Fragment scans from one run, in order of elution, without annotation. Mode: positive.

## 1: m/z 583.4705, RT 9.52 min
vs >50%: m/z 303.2308, 322.2329
s 20-50%: m/z 301.2116, 304.2274, 329.2019
m 5-20%: m/z 149.1036, 215.0877, 233.1163, 246.2298, 290.1873, 290.2169, 300.2016, 301.1419, 302.2212, 303.1938, 305.2515, 315.9203, 323.2047, 323.2351, 326.2213, 330.1948, 331.2151, 487.3627, 529.3726
w <5%: m/z 158.9655, 179.1364, 277.2275, 279.2298, 305.2102, 342.0610, 347.0305

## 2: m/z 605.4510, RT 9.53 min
vs >50%: m/z 323.1924, 325.2085, 327.2267
s 20-50%: m/z 326.2115
m 5-20%: m/z 200.9519, 323.1561, 324.1978, 327.1733, 328.2288, 469.2344, 603.4903
w <5%: m/z 134.0978, 135.0051, 147.1145, 156.9646, 181.1258, 195.0826, 211.0990, 236.1283, 277.2068, 307.2149, 315.2424, 319.2165, 324.1369, 326.1211, 329.2117, 329.9329, 333.2570, 335.2289, 347.2274, 349.2126, 469.2047, 602.4898, 603.2332, 603.3889

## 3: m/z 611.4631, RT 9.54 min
vs >50%: m/z 319.2220, 329.2045, 331.2207, 333.2385, 611.4586
m 5-20%: m/z 317.2093, 320.2278, 321.2384, 330.2109, 332.2271
w <5%: m/z 135.0074, 171.1057, 225.1098, 235.1356, 261.2206, 317.2440, 322.2395, 334.2364, 544.2717, 608.4925, 609.4377

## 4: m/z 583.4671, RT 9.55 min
vs >50%: m/z 301.2104, 322.2388
s 20-50%: m/z 302.2118, 303.2304, 304.2238
m 5-20%: m/z 109.1077, 121.1086, 215.1068, 216.1012, 221.1103, 301.1239, 304.1745, 305.1954, 305.2455, 322.1655, 323.2240, 324.1596, 324.2044, 329.1986, 331.2122, 511.3788, 583.4634
w <5%: m/z 130.0925, 244.9484, 300.2100, 302.1799, 307.2328, 322.1263, 323.1370, 372.2191, 581.3563

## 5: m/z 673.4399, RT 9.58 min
vs >50%: m/z 323.1929, 327.2229
s 20-50%: m/z 325.2098, 389.2664
m 5-20%: m/z 289.1786, 324.1903, 326.2120, 328.2286, 390.2623, 671.5215
w <5%: m/z 158.9704, 185.1232, 193.0798, 226.9483, 235.1242, 249.1412, 279.1596, 289.1432, 290.1689, 323.0600, 323.1062, 326.1650, 327.1482, 328.1391, 329.2034, 329.2414, 333.2361, 388.2527, 391.2607, 395.2063, 469.2140, 606.5238, 614.4753, 615.4709, 671.3387, 671.4238

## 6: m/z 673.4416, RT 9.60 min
vs >50%: m/z 323.1927, 327.2233
s 20-50%: m/z 324.1994, 325.2096, 389.2676, 671.5234
m 5-20%: m/z 235.1287, 249.1337, 289.1784, 326.2106, 327.1716, 328.2252, 333.2433, 390.2667, 606.5373
w <5%: m/z 195.0983, 200.9554, 221.0958, 279.1513, 290.1761, 308.2256, 324.1557, 326.1645, 328.1698, 332.2247, 343.2275, 388.2512, 389.2020, 391.1886, 391.2641, 469.2177, 613.4943, 628.4064, 670.4436, 670.4847, 671.4529

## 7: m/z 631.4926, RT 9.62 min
vs >50%: m/z 631.4882
s 20-50%: m/z 226.9492, 349.2338, 562.5173, 629.4862
m 5-20%: m/z 200.9563, 209.0822, 209.1158, 221.0997, 245.9913, 263.1614, 321.2327, 325.1674, 333.2335, 344.2355, 347.2211, 350.2185, 363.2520, 376.2578, 377.2556, 437.2081, 497.2622, 561.4922, 563.5241, 574.5255, 575.5061, 628.5085
w <5%: m/z 149.1274, 156.9676, 294.9382, 325.2056, 457.3812, 463.1444, 560.2584, 560.5051, 629.2982

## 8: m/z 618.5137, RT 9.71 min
vs >50%: m/z 333.2293, 615.4833, 616.4888, 618.5106
s 20-50%: m/z 331.2209, 332.2228, 334.2362, 335.2513
m 5-20%: m/z 321.2395, 336.2592, 540.0019, 614.4817, 616.3912
w <5%: m/z 209.1090, 226.9403, 270.0056, 315.2230, 331.9521, 335.1761, 336.2039, 337.2555, 339.1954, 339.2299, 363.2415, 393.9584, 413.9709, 415.9706, 477.9352, 477.9991, 558.0114, 615.3454, 616.3060

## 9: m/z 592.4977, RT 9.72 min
vs >50%: m/z 333.2379, 589.4789, 590.4816
s 20-50%: m/z 265.2569, 334.2397, 335.2557, 592.4893
m 5-20%: m/z 107.0883, 109.1045, 135.1185, 173.1178, 177.1200, 277.2183, 311.1962, 332.2282, 336.2603, 589.3282, 589.3695, 590.3704
w <5%: m/z 95.0735, 95.0937, 109.0579, 117.0664, 134.9999, 137.1377, 139.1208, 149.1354, 165.1610, 167.1245, 179.1853, 207.1188, 315.2202, 331.1813, 333.1584, 335.1612, 391.9936

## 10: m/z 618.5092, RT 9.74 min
vs >50%: m/z 333.2338, 615.4918, 616.4967
s 20-50%: m/z 321.2355, 332.2257, 334.2379, 335.2551, 618.5060
m 5-20%: m/z 322.2411, 331.2206, 336.2549, 539.9955
w <5%: m/z 226.9500, 317.2433, 455.9853, 557.9747, 614.4680, 615.1362

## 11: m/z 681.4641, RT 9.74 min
vs >50%: m/z 331.2186, 613.4783
s 20-50%: m/z 332.2235, 614.4807
m 5-20%: m/z 226.9476, 270.9816, 317.2145, 317.2459, 318.2555, 321.2449, 333.2343, 335.2506, 544.2702, 613.3718, 615.4941, 616.5071, 617.4951, 617.5243, 678.4744
w <5%: m/z 104.1139, 210.1854, 216.9026, 216.9272, 218.9100, 233.0815, 276.2328, 319.2121, 331.1479, 332.1743, 611.4589, 613.2883, 613.3271, 614.3701, 617.4165, 678.5635, 679.4504

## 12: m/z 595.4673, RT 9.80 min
vs >50%: m/z 315.2276
s 20-50%: m/z 316.2309
m 5-20%: m/z 303.2285
w <5%: m/z 95.0895, 135.1210, 149.1384, 173.1331, 190.9290, 226.9505, 261.2224, 264.2722, 285.0116, 299.0562, 304.1971, 316.1746, 317.2361, 356.0667, 469.2346, 592.4970

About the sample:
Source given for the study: animalia
Mass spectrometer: maXis
Preparation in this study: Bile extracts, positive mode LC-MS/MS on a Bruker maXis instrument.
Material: bile
Method: positive mode LC-MS/MS, maXis
Title: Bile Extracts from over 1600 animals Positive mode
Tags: Bile Acids, Animals, Bile Salts
Accession: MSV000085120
